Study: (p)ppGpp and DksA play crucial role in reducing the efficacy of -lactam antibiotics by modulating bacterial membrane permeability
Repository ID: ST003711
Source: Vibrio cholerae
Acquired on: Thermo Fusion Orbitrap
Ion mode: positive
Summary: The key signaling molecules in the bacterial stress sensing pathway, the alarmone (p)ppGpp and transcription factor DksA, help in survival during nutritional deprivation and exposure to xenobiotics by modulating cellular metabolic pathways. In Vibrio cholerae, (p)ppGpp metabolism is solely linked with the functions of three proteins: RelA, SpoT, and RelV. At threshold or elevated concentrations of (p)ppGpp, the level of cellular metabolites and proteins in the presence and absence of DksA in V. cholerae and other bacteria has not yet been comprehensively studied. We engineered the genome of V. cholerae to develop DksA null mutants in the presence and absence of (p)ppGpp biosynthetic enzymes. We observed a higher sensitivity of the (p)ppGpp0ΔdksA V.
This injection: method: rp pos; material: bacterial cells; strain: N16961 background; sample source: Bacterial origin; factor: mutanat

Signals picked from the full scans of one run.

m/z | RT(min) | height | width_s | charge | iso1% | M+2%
677.4813 | 11.75 | 1.1e4 | 20 | - | - | -
656.5314 | 11.75 | 9.7e3 | 7 | - | - | -
388.3421 | 11.75 | 9.5e3 | 11 | - | - | -
645.4494 | 11.75 | 6.6e3 | 30 | - | - | -
567.4468 | 11.78 | 1.4e4 | 9 | - | - | -
417.2471 | 11.78 | 1.2e4 | 20 | - | - | -
103.0065 | 11.78 | 9.6e3 | 9 | - | - | -
477.8538 | 11.78 | 8.0e3 | 9 | - | - | -
486.8462 | 11.78 | 6.5e3 | 20 | - | - | -
523.4205 | 11.81 | 1.7e4 | 9 | - | - | -
369.2975 | 11.81 | 1.6e4 | 11 | - | - | -
130.9649 | 11.81 | 1.5e4 | 18 | - | - | -
716.7525 | 11.81 | 1.1e4 | 20 | - | - | -
777.9750 | 11.81 | 9.3e3 | 11 | - | - | -
747.9813 | 11.81 | 8.4e3 | 12 | - | - | -
385.2263 | 11.81 | 8.3e3 | 14 | - | - | -
787.4709 | 11.81 | 7.4e3 | 16 | - | - | -
647.4645 | 11.83 | 1.7e4 | 29 | - | - | -
151.0452 | 11.83 | 1.3e4 | 117 | - | - | -
772.4594 | 11.83 | 1.2e4 | 11 | 2 | 111 | -
749.4782 | 11.83 | 7.3e3 | 14 | - | - | -
120.0198 | 11.86 | 1.4e4 | 82 | - | - | -
757.4318 | 11.86 | 1.3e4 | 32 | - | - | -
816.4470 | 11.86 | 1.2e4 | 29 | - | - | -
422.2042 | 11.86 | 9.0e3 | 14 | - | - | -
118.9903 | 11.86 | 9.0e3 | 46 | - | - | -
733.4326 | 11.86 | 8.9e3 | 25 | - | - | -
414.7002 | 11.86 | 8.2e3 | 16 | - | - | -
806.4183 | 11.86 | 8.2e3 | 11 | - | - | -
88.0839 | 11.86 | 4.9e3 | 18 | - | - | -
791.4810 | 11.89 | 1.2e4 | 27 | - | - | -
902.5154 | 11.89 | 1.1e4 | 32 | - | - | -
822.4570 | 11.89 | 1.0e4 | 20 | - | - | -
194.9998 | 11.89 | 9.9e3 | 27 | - | - | -
828.4382 | 11.89 | 8.8e3 | 10 | - | - | -
801.4362 | 11.89 | 8.0e3 | 20 | - | - | -
365.1055 | 11.89 | 7.0e3 | 20 | - | - | -
734.4701 | 11.93 | 1.3e4 | 18 | - | - | -
415.1827 | 11.93 | 1.1e4 | 16 | - | - | -
839.4470 | 11.93 | 1.1e4 | 9 | - | - | -
823.4829 | 11.93 | 9.7e3 | 16 | - | - | -
335.1652 | 11.93 | 9.4e3 | 30 | - | - | -
269.2112 | 11.93 | 9.3e3 | 61 | - | - | -
371.1629 | 11.93 | 6.4e3 | 12 | - | - | -
176.9744 | 11.96 | 1.7e4 | 30 | - | - | -
765.4656 | 11.96 | 1.5e4 | 18 | 1 | 45 | -
105.0398 | 11.96 | 1.2e4 | 48 | - | - | -
143.9969 | 11.96 | 1.2e4 | 28 | - | - | -
153.0051 | 11.96 | 1.1e4 | 44 | - | - | -
206.1023 | 11.96 | 1.1e4 | 64 | - | - | -
121.9887 | 11.96 | 9.9e3 | 28 | - | - | -
88.9527 | 11.96 | 9.8e3 | 41 | - | - | -
776.4616 | 11.96 | 9.2e3 | 12 | - | - | -
317.1273 | 11.96 | 8.4e3 | 27 | - | - | -
764.4304 | 11.96 | 7.6e3 | 9 | - | - | -
233.0768 | 11.96 | 7.5e3 | 30 | - | - | -
175.0359 | 11.96 | 6.0e3 | 48 | - | - | -
394.3470 | 11.96 | 5.7e3 | 53 | - | - | -
120.0268 | 11.96 | 4.9e3 | 32 | - | - | -
153.0071 | 11.99 | 1.6e4 | 36 | - | - | -
103.0068 | 11.99 | 1.4e4 | 16 | - | - | -
71.9520 | 11.99 | 1.2e4 | 43 | - | - | -
162.9588 | 11.99 | 1.0e4 | 37 | - | - | -
257.1360 | 11.99 | 8.9e3 | 68 | - | - | -
357.1471 | 11.99 | 8.5e3 | 18 | - | - | -
197.1148 | 11.99 | 6.8e3 | 35 | - | - | -
457.2716 | 11.99 | 5.9e3 | 32 | - | - | -
167.0227 | 12.01 | 1.5e4 | 41 | - | - | -
138.9894 | 12.01 | 1.1e4 | 43 | - | - | -
301.1326 | 12.01 | 9.8e3 | 32 | - | - | -
219.0540 | 12.01 | 9.5e3 | 34 | - | - | -
246.9439 | 12.01 | 7.8e3 | 27 | - | - | -
203.0591 | 12.01 | 7.2e3 | 46 | - | - | -
319.1418 | 12.01 | 7.1e3 | 23 | - | - | -
371.1742 | 12.01 | 6.4e3 | 34 | - | - | -
214.1131 | 12.01 | 6.0e3 | 14 | - | - | -
315.1568 | 12.01 | 5.7e3 | 28 | - | - | -
152.9472 | 12.01 | 4.9e3 | 20 | - | - | -
277.0959 | 12.04 | 1.5e4 | 23 | - | - | -
136.0043 | 12.04 | 1.3e4 | 44 | - | - | -
166.0023 | 12.04 | 9.7e3 | 28 | - | - | -
197.0178 | 12.04 | 8.3e3 | 18 | - | - | -
131.9614 | 12.04 | 8.2e3 | 45 | - | - | -
217.0384 | 12.04 | 6.8e3 | 41 | - | - | -
143.9591 | 12.04 | 5.3e3 | 23 | - | - | -
345.1949 | 12.07 | 1.3e4 | 36 | - | - | -
180.9842 | 12.07 | 1.3e4 | 34 | - | - | -
140.0319 | 12.07 | 1.2e4 | 44 | - | - | -
103.0068 | 12.07 | 1.1e4 | 21 | - | - | -
121.0174 | 12.07 | 1.0e4 | 32 | - | - | -
80.9480 | 12.07 | 9.6e3 | 34 | - | - | -
199.0941 | 12.07 | 8.5e3 | 37 | - | - | -
263.9341 | 12.07 | 7.9e3 | 12 | - | - | -
311.2557 | 12.07 | 6.9e3 | 32 | - | - | -
236.9151 | 12.07 | 6.4e3 | 25 | - | - | -
131.0016 | 12.07 | 5.3e3 | 32 | - | - | -
256.0792 | 12.10 | 1.0e4 | 14 | - | - | -
181.0020 | 12.10 | 8.6e3 | 50 | - | - | -
216.1288 | 12.10 | 5.5e3 | 64 | - | - | -
198.0373 | 12.10 | 5.1e3 | 20 | - | - | -
